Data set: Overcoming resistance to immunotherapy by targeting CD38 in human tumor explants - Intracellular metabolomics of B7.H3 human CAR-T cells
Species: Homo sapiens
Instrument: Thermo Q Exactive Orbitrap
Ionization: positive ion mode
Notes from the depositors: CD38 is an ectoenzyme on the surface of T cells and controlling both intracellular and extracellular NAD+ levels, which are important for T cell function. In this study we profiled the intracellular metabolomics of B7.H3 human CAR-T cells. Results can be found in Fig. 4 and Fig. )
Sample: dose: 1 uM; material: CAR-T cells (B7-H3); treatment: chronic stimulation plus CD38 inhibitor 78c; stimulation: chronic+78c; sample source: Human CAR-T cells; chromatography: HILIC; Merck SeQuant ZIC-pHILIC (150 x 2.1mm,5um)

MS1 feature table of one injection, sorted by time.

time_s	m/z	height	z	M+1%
133	179.101	6.4e5	-	-
133	204.087	5.7e5	-	-
133	341.171	5.2e5	-	-
133	263.114	3.9e5	-	-
133	252.108	3.9e5	-	-
133	245.139	3.7e5	-	-
133	363.081	3.7e5	-	-
133	269.077	3.5e5	-	-
133	105.111	2.7e5	-	-
133	334.184	2.6e5	-	-
133	123.041	2.5e5	-	-
135	111.092	1.4e6	-	-
135	423.152	1.1e6	-	-
135	103.087	1.0e6	-	-
135	87.092	8.4e5	-	-
135	244.082	6.6e5	-	-
135	206.045	6.1e5	-	-
135	195.088	5.7e5	-	-
135	145.097	5.6e5	-	-
135	141.077	5.2e5	-	-
135	209.104	3.8e5	-	-
135	189.114	3.6e5	-	-
135	232.119	3.5e5	-	-
135	203.093	3.3e5	-	-
135	196.097	3.3e5	-	-
135	358.208	3.2e5	-	-
135	142.098	2.9e5	-	-
136	237.087	2.8e5	-	-
136	186.113	2.7e5	-	-
136	228.124	2.4e5	-	-
137	305.077	5.2e5	-	-
137	180.077	5.1e5	-	-
137	125.108	4.8e5	-	-
137	195.114	4.1e5	-	-
138	274.092	1.7e6	-	-
138	180.066	8.3e5	-	-
138	153.103	6.5e5	-	-
138	156.102	3.4e5	-	-
138	158.082	2.9e5	-	-
138	257.150	2.9e5	-	-
138	252.135	2.6e5	-	-
139	217.105	1.7e6	-	-
139	234.077	1.1e6	-	-
139	342.093	1.1e6	-	-
139	233.104	1.1e6	-	-
139	194.085	8.4e5	-	-
139	133.076	7.5e5	-	-
139	139.123	5.9e5	-	-
139	241.071	5.5e5	-	-
139	179.082	4.7e5	-	-
139	277.043	3.1e5	-	-
139	140.035	3.1e5	-	-
140	270.109	2.0e6	-	-
140	200.056	7.5e5	-	-
140	211.046	5.3e5	-	-
140	201.040	4.5e5	-	-
140	240.064	3.6e5	-	-
140	185.129	2.7e5	-	-
142	153.114	7.2e5	-	-
143	209.112	3.8e5	-	-
143	117.102	3.7e5	-	-
143	270.316	2.6e5	-	-
144	138.079	1.7e6	-	-
144	139.087	1.4e6	-	-
144	283.030	1.1e6	-	-
144	154.050	6.0e5	-	-
144	241.119	3.6e5	-	-
144	102.092	3.2e5	-	-
144	334.104	2.9e5	-	-
145	156.066	1.9e6	-	-
145	238.119	1.7e6	-	-
145	241.082	1.5e6	1	12
145	199.072	1.2e6	-	-
145	201.076	6.4e5	-	-
145	308.124	6.3e5	-	-
145	227.176	6.0e5	-	-
145	155.045	5.1e5	-	-
145	328.151	4.8e5	-	-
145	169.134	4.6e5	-	-
145	85.040	4.6e5	-	-
145	193.098	3.7e5	-	-
145	174.113	3.6e5	-	-
145	173.129	3.1e5	-	-
145	280.093	2.7e5	-	-
145	286.090	2.6e5	-	-
146	121.076	1.3e6	-	-
146	178.061	9.0e5	-	-
146	428.131	4.8e5	-	-
146	293.038	3.8e5	-	-
146	171.066	3.8e5	-	-
146	209.081	2.9e5	-	-
146	200.093	2.8e5	-	-
147	203.103	1.0e6	-	-
147	271.056	6.1e5	-	-
147	185.045	2.8e5	-	-
148	136.064	7.8e5	-	-
148	168.079	7.7e5	-	-
148	124.076	5.3e5	-	-
148	169.086	4.6e5	-	-
148	120.068	4.0e5	-	-
148	160.076	3.7e5	-	-
148	287.088	2.9e5	-	-
150	177.066	7.0e5	-	-
150	255.061	5.9e5	-	-
150	170.101	5.9e5	-	-
150	144.066	5.7e5	-	-
150	256.093	2.7e5	-	-
150	239.122	2.5e5	-	-
151	267.098	1.7e6	1	16
151	222.053	1.6e6	-	-
151	198.053	1.5e6	-	-
151	167.091	3.4e5	-	-
151	152.071	2.8e5	-	-
152	172.097	4.0e5	-	-
152	168.079	3.0e5	-	-
152	145.050	2.5e5	-	-
153	165.066	1.1e6	-	-
153	317.075	8.6e5	-	-
153	220.082	7.3e5	-	-
153	277.082	6.7e5	-	-
153	285.108	4.4e5	-	-
153	203.055	3.2e5	-	-
153	229.199	2.6e5	-	-
154	295.093	9.5e5	1	16
154	138.092	4.1e5	-	-
154	257.064	3.9e5	-	-
154	265.112	3.2e5	-	-
154	299.088	3.1e5	-	-
154	166.074	2.4e5	-	-
155	153.066	1.6e6	-	-
155	182.082	1.3e6	-	-
155	222.040	1.2e6	-	-
155	236.103	7.0e5	-	-
155	183.113	5.4e5	-	-
155	157.072	4.3e5	-	-
155	338.342	3.7e5	-	-
155	243.107	3.3e5	-	-
155	127.039	2.8e5	-	-
155	304.300	2.5e5	-	-
157	271.043	5.3e5	-	-
157	175.087	4.0e5	-	-
158	208.072	7.1e5	-	-
158	139.051	7.0e5	-	-
159	127.050	1.7e6	-	-
159	117.066	1.0e6	-	-
159	155.093	8.9e5	-	-
159	229.071	8.0e5	-	-
159	218.103	6.1e5	-	-
159	152.100	5.8e5	-	-
159	110.060	3.7e5	-	-
159	133.086	3.2e5	-	-
159	286.104	2.5e5	-	-
159	172.072	2.5e5	-	-
159	245.077	2.4e5	-	-
160	168.123	2.1e6	-	-
160	194.093	1.6e6	1	10
160	173.079	1.3e6	-	-
160	116.017	6.0e5	-	-
160	113.035	5.9e5	-	-
160	253.082	2.5e5	-	-
161	228.048	1.9e6	-	-
161	268.129	1.2e6	-	-
161	185.056	2.5e5	-	-
162	110.024	2.1e6	-	-
162	119.082	1.2e6	-	-
162	89.060	8.7e5	-	-
162	182.045	7.7e5	-	-
162	157.170	7.4e5	-	-
162	432.115	6.5e5	-	-
162	230.066	4.2e5	-	-
162	112.076	2.8e5	-	-
164	242.285	2.1e6	1	22
164	297.108	1.5e6	1	16
164	197.129	1.1e6	-	-
164	167.095	9.4e5	-	-
164	256.082	7.4e5	-	-
164	130.087	6.8e5	-	-
164	283.093	6.7e5	-	-
165	146.045	1.0e6	-	-
165	166.090	8.9e5	-	-
165	184.085	4.8e5	-	-
165	135.067	3.0e5	-	-
166	179.093	1.7e6	-	-
166	149.082	1.6e6	-	-
166	145.097	1.6e6	-	-
166	117.066	1.6e6	-	-
166	193.109	1.6e6	-	-
166	156.077	1.5e6	-	-
166	115.087	1.5e6	-	-
166	128.082	1.3e6	-	-
166	155.093	1.3e6	-	-
166	139.098	1.3e6	-	-
166	150.103	1.2e6	-	-
166	170.093	1.2e6	-	-
166	181.109	1.2e6	-	-
166	141.077	1.1e6	-	-
166	175.098	1.1e6	-	-
166	131.082	1.1e6	-	-
166	169.109	1.1e6	-	-
166	165.078	1.1e6	-	-
166	138.103	1.0e6	-	-
166	194.104	1.0e6	-	-
166	168.113	1.0e6	-	-
166	87.055	9.2e5	-	-
166	206.103	9.0e5	-	-
166	144.113	8.9e5	-	-
166	123.067	8.8e5	-	-
166	114.066	8.5e5	-	-
166	220.120	8.5e5	-	-
166	217.120	8.4e5	-	-
166	197.104	8.2e5	-	-
166	205.109	8.1e5	-	-
166	178.109	8.1e5	-	-
166	102.066	7.9e5	-	-
166	228.087	7.8e5	-	-
166	191.093	7.7e5	-	-
166	168.077	7.6e5	-	-
166	142.098	7.6e5	-	-
166	144.077	7.5e5	-	-
166	176.093	7.5e5	-	-
166	86.060	7.4e5	-	-
166	189.114	7.4e5	-	-
166	177.114	7.4e5	-	-
166	142.061	7.1e5	-	-
166	130.098	7.0e5	-	-
166	153.077	6.8e5	-	-
166	234.135	6.6e5	-	-
166	180.113	6.3e5	-	-
166	198.077	6.2e5	-	-
166	84.056	5.5e5	-	-
166	236.114	5.3e5	-	-
166	204.125	5.2e5	-	-
166	129.102	5.0e5	-	-
166	181.072	4.8e5	-	-
166	141.103	4.7e5	-	-
166	259.130	4.5e5	-	-
166	219.124	4.5e5	-	-
166	223.119	3.7e5	-	-
166	192.125	3.7e5	-	-
166	217.108	3.2e5	-	-
166	130.061	3.2e5	-	-
166	214.109	2.9e5	-	-
166	159.113	2.8e5	-	-
166	192.114	2.7e5	-	-
166	187.083	2.6e5	-	-
166	272.150	2.5e5	-	-
166	282.109	2.5e5	-	-
166	115.050	2.4e5	-	-
166	203.093	2.4e5	-	-
167	214.071	2.3e6	1	9
167	199.108	5.9e5	-	-
167	187.061	5.9e5	-	-
167	307.093	5.5e5	-	-
167	205.098	4.8e5	-	-
167	271.093	4.7e5	-	-
167	290.114	3.2e5	-	-
167	210.076	2.8e5	-	-
168	266.114	8.7e5	-	-
168	259.202	3.8e5	-	-
169	250.092	4.7e5	-	-
169	166.040	4.0e5	-	-
169	320.124	3.9e5	-	-
169	260.077	3.8e5	-	-
169	253.119	3.0e5	-	-
169	327.067	3.0e5	-	-
171	166.088	8.7e5	-	-
171	336.120	4.5e5	-	-
171	166.109	3.1e5	-	-
171	262.104	2.4e5	-	-
172	196.061	9.0e5	-	-
172	262.092	7.0e5	-	-
172	292.029	4.4e5	-	-
172	157.050	3.4e5	-	-
172	176.056	2.7e5	-	-
173	162.103	2.0e6	1	9
173	126.103	1.4e6	-	-
173	280.102	1.1e6	-	-
173	128.118	6.1e5	-	-
173	254.064	4.9e5	-	-
173	329.098	4.8e5	-	-
173	217.071	3.7e5	-	-
173	148.063	2.5e5	-	-
174	164.082	2.2e6	-	-
174	103.087	2.1e6	-	-
174	152.082	1.8e6	-	-
174	107.061	1.0e6	-	-
174	108.045	4.9e5	-	-
174	123.079	3.1e5	-	-
174	261.049	2.6e5	-	-
175	100.076	1.7e6	-	-
175	166.105	1.6e6	-	-
175	138.055	1.5e6	-	-
175	166.092	1.4e6	-	-
175	142.050	7.6e5	-	-
175	275.049	6.8e5	-	-
175	118.050	6.4e5	-	-
175	143.045	5.7e5	-	-
175	252.108	4.4e5	-	-
175	125.035	3.8e5	-	-
175	131.061	2.9e5	-	-
175	166.111	2.7e5	-	-
176	144.982	1.7e6	-	-
176	127.055	1.2e6	-	-
176	273.108	5.7e5	-	-
176	227.055	4.6e5	-	-
176	206.029	4.3e5	-	-
176	144.928	2.6e5	-	-
176	209.104	2.5e5	-	-
176	166.122	2.4e5	-	-
176	302.085	2.4e5	-	-
178	208.072	7.0e5	-	-
178	276.072	3.2e5	-	-
178	134.076	2.9e5	-	-
178	201.205	2.5e5	-	-
179	327.119	3.1e5	-	-
179	166.062	3.1e5	-	-
179	243.135	2.6e5	-	-
179	166.081	2.5e5	-	-
180	227.067	2.3e6	1	11
180	231.098	1.5e6	1	13
180	244.082	5.9e5	-	-
180	335.109	2.6e5	-	-
180	88.039	2.5e5	-	-
180	159.077	2.5e5	-	-
181	242.066	8.3e5	-	-
181	242.223	6.7e5	-	-
181	244.118	6.2e5	-	-
181	242.103	3.8e5	-	-
181	265.071	3.0e5	-	-
182	116.071	1.6e6	-	-
182	228.269	1.2e6	-	-
182	180.077	8.3e5	-	-
182	84.064	3.2e5	-	-
182	262.119	2.9e5	-	-
183	169.061	1.1e6	-	-
183	244.095	6.1e5	-	-
183	134.087	4.5e5	-	-
183	135.078	3.3e5	-	-
183	294.077	2.6e5	-	-
185	235.119	1.0e6	-	-
185	169.134	4.6e5	-	-
185	124.052	2.6e5	-	-
186	212.103	9.3e5	-	-
186	114.055	9.1e5	-	-
186	289.103	7.2e5	-	-
186	268.093	6.3e5	-	-
186	215.067	5.4e5	-	-
186	119.061	3.9e5	-	-
186	267.145	3.8e5	-	-
186	166.041	3.7e5	-	-
186	235.081	3.4e5	-	-
187	290.070	3.1e5	-	-
187	124.112	2.6e5	-	-
188	97.040	9.0e5	-	-
188	220.108	4.5e5	-	-
189	264.108	2.3e6	1	13
189	211.072	1.7e6	-	-
189	253.082	6.6e5	-	-
189	192.096	6.1e5	-	-
189	222.088	5.4e5	-	-
189	192.080	4.0e5	-	-
189	286.091	3.9e5	-	-
189	270.109	3.3e5	-	-
190	180.087	9.2e5	-	-
190	228.098	8.4e5	-	-
190	248.113	7.6e5	-	-
190	112.040	6.2e5	-	-
190	144.102	4.9e5	-	-
190	217.087	3.8e5	-	-
190	146.082	3.7e5	-	-
190	233.092	3.3e5	-	-
190	96.045	2.5e5	-	-
192	174.076	2.3e6	-	-
192	168.066	1.9e6	1	11
192	218.083	1.7e6	1	12
192	160.061	1.6e6	-	-
192	246.098	1.6e6	1	12
192	296.061	1.6e6	-	-
192	313.103	1.4e6	1	17
192	234.098	1.4e6	-	-
192	132.066	9.3e5	-	-
192	355.064	7.1e5	-	-
192	156.029	6.9e5	-	-
192	339.130	6.8e5	-	-
192	224.103	5.7e5	-	-
192	130.050	4.7e5	-	-
192	269.046	3.5e5	-	-
193	295.064	3.6e5	-	-
193	184.085	3.1e5	-	-
193	391.152	2.5e5	-	-
194	111.092	2.1e6	-	-
194	128.118	1.7e6	-	-
194	245.113	1.6e6	1	15
194	153.114	1.3e6	-	-
194	171.150	1.2e6	-	-
194	87.092	8.4e5	-	-
194	230.103	7.7e5	-	-
194	150.055	7.0e5	-	-
194	218.066	6.4e5	-	-
194	99.092	4.0e5	-	-
